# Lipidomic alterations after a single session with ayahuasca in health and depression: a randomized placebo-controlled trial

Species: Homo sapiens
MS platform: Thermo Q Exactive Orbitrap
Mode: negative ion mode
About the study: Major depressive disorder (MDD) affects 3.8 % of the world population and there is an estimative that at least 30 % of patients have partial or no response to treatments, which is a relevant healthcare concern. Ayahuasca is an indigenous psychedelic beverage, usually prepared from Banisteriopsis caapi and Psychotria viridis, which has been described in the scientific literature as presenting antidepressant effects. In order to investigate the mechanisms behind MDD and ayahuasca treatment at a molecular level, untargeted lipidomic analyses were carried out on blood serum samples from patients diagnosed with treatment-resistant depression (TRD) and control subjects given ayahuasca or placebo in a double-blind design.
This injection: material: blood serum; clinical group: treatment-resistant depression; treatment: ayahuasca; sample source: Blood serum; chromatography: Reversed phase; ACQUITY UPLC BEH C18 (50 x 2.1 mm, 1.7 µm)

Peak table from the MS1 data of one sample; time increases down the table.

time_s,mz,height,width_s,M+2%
55,144.0275,2.1e5,3,-
55,306.0264,2.0e5,26,-
55,146.9610,1.7e5,5,-
55,500.9156,1.3e5,20,-
55,397.9306,1.2e5,39,-
55,262.9894,1.0e5,7,-
55,382.9149,8.4e4,18,-
56,306.0577,8.0e4,4,-
57,161.0454,2.9e5,7,-
57,239.0771,2.2e5,4,-
57,143.0348,2.0e5,5,-
57,119.0350,1.8e5,5,-
57,534.8201,1.3e5,25,-
57,279.0389,1.0e5,4,-
57,172.9499,1.0e5,22,-
57,243.0621,9.7e4,4,-
57,267.0734,8.5e4,4,-
57,360.9493,8.1e4,4,-
57,346.9527,7.8e4,4,-
58,113.0244,2.5e5,5,-
58,101.0244,1.5e5,4,-
58,223.0823,1.3e5,5,-
58,124.0073,4.2e5,4,-
58,265.1478,3.9e5,5,-
58,209.0042,2.2e5,27,-
58,195.0872,1.5e5,4,-
58,208.9848,1.5e5,4,-
58,241.1807,1.1e5,35,-
58,131.0349,1.1e5,10,-
58,452.0719,8.3e4,26,-
59,169.1233,1.2e5,14,-
59,299.1498,1.0e5,38,-
59,128.0046,1.0e5,38,-
59,300.0094,9.7e4,23,-
59,259.1552,8.2e4,15,-
60,135.0313,1.3e5,3,-
60,398.9269,8.7e4,12,-
60,195.1389,8.1e4,13,-
61,217.0482,2.5e5,4,-
61,181.0717,2.3e5,6,-
61,141.0243,2.0e5,55,-
61,125.9002,1.4e5,13,-
61,127.8973,1.0e5,37,-
61,271.1187,1.0e5,28,-
61,212.8347,9.0e4,24,-
61,327.0003,8.7e4,19,-
61,227.0924,8.1e4,7,-
61,496.8899,1.7e5,31,-
61,214.8326,1.2e5,12,-
61,219.0453,1.2e5,4,-
61,213.0557,1.0e5,7,-
61,333.1553,1.0e5,7,-
61,352.9286,8.7e4,15,-
61,141.0339,8.6e4,25,-
61,229.1443,8.5e4,26,-
61,257.0518,8.2e4,16,-
61,141.0282,7.9e4,30,-
62,301.1442,1.2e5,5,-
62,387.2023,8.4e4,40,-
62,171.0199,7.9e4,71,-
62,136.0165,7.7e4,6,-
63,180.0665,3.3e5,10,-
63,418.9669,2.4e5,18,-
63,517.2053,2.3e5,4,-
63,141.0919,1.2e5,15,-
63,309.1730,9.6e4,7,-
63,237.1495,9.3e4,8,-
63,470.2787,8.4e4,14,-
63,475.8531,8.3e4,32,-
63,131.0613,7.9e4,18,-
63,514.3243,3.9e5,4,-
63,333.1109,3.0e5,4,29
63,487.3054,2.7e5,4,-
63,357.1554,2.6e5,5,-
63,316.9242,1.8e5,102,-
63,469.0291,1.7e5,20,-
63,373.1865,1.2e5,57,-
63,172.9652,9.7e4,7,-
63,393.1712,9.5e4,10,-
63,401.2178,8.4e4,65,-
63,456.8432,8.0e4,17,-
63,337.2360,7.9e4,21,-
64,141.0124,2.8e5,6,-
64,478.9336,2.0e5,25,-
64,282.9481,1.7e5,23,-
64,183.1389,1.5e5,7,-
64,415.8866,1.3e5,18,-
64,334.9927,1.2e5,35,-
64,178.0954,9.3e4,27,-
64,424.1975,9.1e4,5,-
64,449.0976,7.9e4,25,-
64,235.9207,7.4e4,18,-
65,463.1973,3.4e5,5,-
65,421.2231,1.7e5,5,-
65,417.1919,1.3e5,6,-
65,285.1820,8.7e4,3,-
65,375.2023,8.6e4,3,-
65,139.0231,8.1e4,13,-
65,169.9359,8.0e4,8,-
65,403.1969,7.6e4,20,-
65,134.8652,7.5e4,8,-
65,345.1552,7.4e4,38,-
66,140.9725,2.3e5,18,-
66,181.0094,2.1e5,38,-
66,256.9578,1.9e5,54,-
66,396.1462,1.3e5,10,-
66,294.9423,9.7e4,29,-
66,357.1917,9.0e4,73,-
66,149.0606,8.6e4,48,-
66,280.2361,8.2e4,5,-
66,212.9276,7.7e4,5,-
66,176.9493,7.5e4,7,-
67,769.3359,3.9e5,5,35
67,125.0431,1.3e5,80,-
67,176.9836,1.1e5,37,-
67,165.0408,9.8e4,8,-
67,352.0571,9.1e4,4,-
67,875.3829,8.8e4,6,-
67,329.9585,8.4e4,5,-
68,391.2858,1.5e5,7,-
68,284.9904,8.6e4,27,-
69,491.2285,4.1e5,5,-
69,150.0017,4.0e5,10,-
69,212.0903,1.5e5,9,-
69,257.0518,8.4e4,21,-
69,136.9359,8.3e4,55,-
69,313.2385,7.9e4,10,-
69,144.0276,2.3e5,14,-
69,116.0717,1.9e5,8,-
69,271.2279,1.2e5,10,-
69,246.0747,7.8e4,5,-
70,164.0716,3.2e5,9,-
70,474.8537,2.3e5,38,-
70,145.0869,8.1e4,38,-
71,146.9598,1.8e5,15,-
71,429.1237,8.5e4,4,-
71,295.2277,8.2e4,8,-
72,197.1546,1.9e5,6,-
72,838.3646,1.3e5,6,-
72,276.9683,9.8e4,29,-
72,407.1872,8.7e4,12,-
72,835.3914,4.4e5,6,-
72,326.1876,2.5e5,9,-
72,141.0608,2.4e5,18,-
72,811.3462,1.2e5,4,-
72,114.0560,1.1e5,5,-
72,410.1618,1.0e5,9,-
72,436.8579,9.1e4,51,-
73,146.9602,1.8e5,18,-
75,477.2492,2.6e5,4,-
75,145.0618,2.4e5,12,-
75,239.0954,7.8e4,13,-
75,146.9738,7.6e4,10,-
75,695.2993,3.8e5,5,38
75,172.9499,1.0e5,27,-
75,801.3465,8.7e4,5,-
75,495.1789,8.1e4,4,-
76,178.9631,1.5e5,74,-
76,230.0392,1.3e5,9,-
76,659.3218,9.0e4,4,-
77,125.9000,1.1e5,11,-
77,334.9383,8.9e4,11,-
77,519.2597,1.4e5,7,-
78,141.0120,3.8e5,11,-
78,223.1702,1.7e5,5,-
79,256.9192,9.9e4,7,-
80,653.3008,1.1e5,7,-
80,172.9651,9.9e4,17,-
80,178.0954,9.8e4,4,-
80,243.1600,8.0e4,95,-
80,141.0627,1.7e5,8,-
81,424.1777,9.4e4,10,-
81,223.0286,8.6e4,18,-
83,761.3542,4.3e5,5,-
83,430.8607,1.4e5,14,-
83,352.8836,8.1e4,15,-
83,764.3287,2.0e5,4,-
83,238.9939,1.9e5,12,-
83,146.9602,1.7e5,13,-
83,737.3093,1.2e5,4,-
83,125.8999,1.1e5,14,-
83,434.8863,8.8e4,20,-
83,214.8327,7.4e4,13,-
84,412.9047,2.5e5,18,-
84,144.0277,2.3e5,37,-
84,270.9350,2.3e5,13,-
84,200.1736,1.7e5,9,-
84,162.9398,1.3e5,12,-
85,320.9968,2.6e5,16,-
85,352.9379,1.5e5,14,-
85,374.9197,9.9e4,20,-
86,142.9751,1.5e5,11,-
86,408.8789,1.2e5,6,-
86,330.9016,2.2e5,17,-
86,536.2500,1.3e5,5,-
86,402.9998,1.2e5,13,-
86,249.1858,1.1e5,5,-
86,509.2301,1.1e5,5,-
87,467.3119,1.5e5,14,-
87,255.1237,8.2e4,49,-
89,1077.5212,1.2e5,6,-
89,470.2793,1.0e5,7,-
89,146.9602,1.9e5,16,-
89,147.9701,7.9e4,42,-
90,147.0133,8.7e4,125,-
92,141.0110,3.7e5,7,-
92,122.0248,7.5e4,17,-
92,146.9192,7.5e4,22,-
93,225.1859,4.1e5,7,-
93,499.1711,2.5e5,4,-
93,431.1837,2.0e5,5,-
93,125.9001,1.1e5,18,-
94,176.9835,8.2e4,16,-
94,818.5831,7.8e4,20,-
97,172.9505,1.1e5,18,-
97,275.2017,8.0e4,4,-
97,575.2864,1.6e5,4,-
97,129.0193,1.0e5,8,-
99,275.9712,8.9e4,15,-
99,493.3385,8.6e4,7,-
100,272.8833,7.6e4,41,-
100,346.8784,2.5e5,27,-
100,123.0564,8.5e4,19,-
100,253.1443,7.6e4,12,-
100,451.8752,7.6e4,15,-
101,494.8278,9.3e4,49,-
102,172.9504,9.5e4,13,-
103,130.9922,1.2e5,15,-
103,251.1481,7.9e4,13,-
103,442.2652,1.2e5,9,-
103,406.9360,9.3e4,27,-
104,141.0630,1.3e5,7,-
104,236.9530,9.4e4,20,-
105,412.8738,8.4e4,24,-
105,211.9311,7.6e4,24,-
106,546.2591,1.6e5,25,-
106,270.8983,8.8e4,15,-
106,251.2016,1.3e5,8,-
106,289.9085,1.2e5,21,-
107,469.2838,3.4e5,53,-
107,259.1187,7.9e4,37,-
108,371.8680,2.0e5,25,-
108,537.2624,1.7e5,4,-
108,470.2789,9.5e4,19,-
108,125.9001,8.7e4,13,-
108,334.8964,2.0e5,25,-
108,564.2814,9.9e4,7,-
108,364.9282,7.6e4,35,-
109,442.8664,1.1e5,22,-
109,172.9515,8.3e4,6,-
109,444.8636,7.5e4,4,-
110,365.8884,1.0e5,19,-
110,352.8571,9.0e4,18,-
111,469.8852,1.8e5,24,-
111,519.2400,9.4e4,23,-
111,248.0799,9.3e4,32,-
111,144.0274,2.0e5,5,-
111,172.9655,1.1e5,18,-
111,187.1339,1.0e5,35,-
111,131.0349,8.7e4,43,-
111,336.8936,8.6e4,49,-
113,146.9598,2.1e5,29,-
113,456.8429,1.0e5,38,-
113,146.9182,9.5e4,23,-
114,301.2172,4.2e5,6,-
114,364.9508,8.6e4,8,-
114,176.9836,8.6e4,16,-
114,122.0328,7.8e4,29,-
114,197.9631,4.3e5,8,-
114,200.9451,3.8e5,10,-
114,181.0093,2.5e5,5,-
114,230.0280,2.1e5,10,-
114,146.9720,2.1e5,278,-
114,174.0018,1.4e5,5,-
114,374.9199,9.2e4,6,-
114,155.1077,8.8e4,120,-
114,327.0003,8.5e4,27,-
114,638.8592,8.3e4,4,-
114,337.2360,8.0e4,21,-
114,475.8533,7.9e4,22,-
115,143.9912,4.5e5,7,-
115,418.9669,4.1e5,6,-
115,373.0104,3.9e5,4,-
115,209.0042,3.7e5,7,-
115,478.9338,3.6e5,6,-
115,320.9968,3.5e5,6,-
115,440.9489,3.4e5,4,-
115,403.0000,2.9e5,4,-
115,500.9158,2.8e5,5,-
115,127.9965,2.7e5,9,-
115,255.9601,2.5e5,23,-
115,194.9398,2.4e5,9,-
115,345.0152,2.4e5,5,-
115,263.0125,2.3e5,4,-
115,282.9481,2.2e5,6,-
115,551.0321,2.2e5,4,-
115,463.0121,2.1e5,6,-
115,362.9820,1.5e5,5,-
115,455.0137,1.3e5,3,-
115,522.9517,1.3e5,4,-
115,280.9789,1.2e5,4,-
115,500.9699,1.1e5,4,-
115,485.0027,1.1e5,4,-
115,578.8927,9.7e4,7,-
115,578.8377,9.4e4,3,-
115,183.0046,9.3e4,6,-
115,427.0185,7.9e4,4,-
115,194.9886,7.8e4,4,-
115,440.8944,7.8e4,4,-
115,169.9359,7.7e4,66,-
115,132.9235,7.6e4,33,-
116,144.0277,2.9e5,9,-
116,496.8900,2.2e5,7,-
116,556.8567,1.7e5,8,-
116,396.8761,1.5e5,12,-
116,358.8912,1.2e5,4,-
117,240.9453,1.9e5,12,-
117,283.0286,1.1e5,7,-
117,329.1604,9.6e4,161,-
117,616.8231,8.8e4,13,-
117,125.9000,1.0e5,13,-
117,434.8864,8.7e4,6,-
118,203.0231,9.1e4,44,-
119,117.0557,9.0e4,72,-
119,259.1187,7.7e4,4,-
120,146.9609,1.8e5,7,-
121,396.1461,8.4e4,35,-
122,172.9500,1.1e5,53,-
123,359.2201,1.3e5,6,-
123,213.1133,8.9e4,50,-
123,255.1237,8.0e4,43,-
125,654.8079,1.0e5,77,-
126,131.0713,1.0e5,56,-
127,125.9001,8.4e4,7,-
128,323.1894,1.8e5,5,-
128,603.3175,1.1e5,7,-
128,146.9741,8.1e4,69,-
129,309.2047,2.2e5,5,-
130,175.9541,7.9e4,23,-
131,141.0626,1.4e5,5,-
132,409.2356,1.5e5,6,-
132,144.0277,1.4e5,41,-
132,125.9000,8.6e4,14,-
133,431.8350,7.8e4,25,-
134,293.9452,1.3e5,21,-
134,172.9654,1.1e5,65,-
134,452.8724,9.9e4,21,-
134,275.9711,7.8e4,24,-
137,214.9685,8.9e4,114,-
137,234.9287,1.4e5,35,-
138,589.3383,1.6e5,7,-
138,162.9398,7.5e4,24,-
139,330.9016,1.3e5,34,-
140,376.9436,7.8e4,80,-
142,299.1498,8.6e4,63,-
143,512.8383,1.3e5,80,-
144,337.2360,7.8e4,16,-
144,367.8855,7.5e4,33,-
145,335.2202,3.5e5,7,-
145,349.2049,3.0e5,7,-
145,248.0798,9.8e4,4,-
147,376.8910,1.3e5,73,-
148,140.9722,1.5e5,38,-
148,259.1186,8.8e4,46,-
148,410.1619,8.2e4,23,-
148,285.1343,7.4e4,18,-
149,274.8793,9.3e4,52,-
150,140.9712,1.4e5,22,-
150,125.9001,1.1e5,22,-
151,334.9382,7.6e4,43,-
152,141.0112,2.9e5,22,-
152,146.9602,1.7e5,55,-
152,112.0016,7.7e4,91,-
153,371.8681,2.7e5,90,-
154,314.8733,1.3e5,36,-
154,573.8045,9.8e4,18,-
155,235.9209,1.0e5,71,-
156,399.2207,8.9e4,6,-
156,385.2356,2.3e5,5,-
156,257.1395,8.8e4,93,-
158,141.0627,1.3e5,7,-
158,470.8278,9.7e4,12,-
159,213.1134,8.1e4,9,-
159,550.7687,9.8e4,67,-
159,509.8121,7.7e4,72,-
161,128.0046,7.5e4,21,-
162,435.8608,1.4e5,83,-
162,229.1079,7.4e4,52,-
162,494.8279,1.3e5,38,-
162,163.0400,9.2e4,104,-
162,131.0350,8.7e4,85,-
163,412.8242,8.4e4,67,-
166,205.1597,3.0e5,7,-
166,352.9485,1.5e5,72,-
166,111.0200,8.4e4,102,-
167,315.9272,4.5e5,165,-
167,372.8649,2.5e5,59,-
168,215.1651,7.8e4,41,-
169,337.2360,9.1e4,13,-
170,357.9745,8.1e4,70,-
